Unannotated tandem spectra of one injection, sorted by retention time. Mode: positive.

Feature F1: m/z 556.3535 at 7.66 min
<peaks>
553.338 = 2
556.351 = 100
</peaks>

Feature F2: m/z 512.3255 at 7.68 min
<peaks>
509.317 = 8
512.324 = 100
</peaks>

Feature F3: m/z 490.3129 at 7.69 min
<peaks>
487.804 = 5
490.312 = 100
</peaks>

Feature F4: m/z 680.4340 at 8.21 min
<peaks>
184.073 = 7
680.432 = 100
</peaks>

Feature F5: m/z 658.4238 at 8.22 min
<peaks>
658.420 = 100
658.920 = 67
</peaks>

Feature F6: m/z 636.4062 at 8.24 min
<peaks>
519.260 = 5
636.406 = 100
</peaks>

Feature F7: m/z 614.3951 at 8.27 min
<peaks>
614.394 = 100
</peaks>

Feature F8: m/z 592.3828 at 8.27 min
<peaks>
184.071 = 19
592.380 = 100
</peaks>

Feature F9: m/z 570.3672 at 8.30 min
<peaks>
570.366 = 100
570.866 = 74
</peaks>

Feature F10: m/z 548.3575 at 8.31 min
<peaks>
548.354 = 100
</peaks>

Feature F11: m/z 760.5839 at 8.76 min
<peaks>
184.073 = 100
185.076 = 5
</peaks>

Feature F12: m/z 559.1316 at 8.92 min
<peaks>
122.246 = 4
559.132 = 100
</peaks>

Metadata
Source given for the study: food metagenome
Mass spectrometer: maXis
Method: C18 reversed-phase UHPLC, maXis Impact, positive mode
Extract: ethanol
Material: cow milk
Data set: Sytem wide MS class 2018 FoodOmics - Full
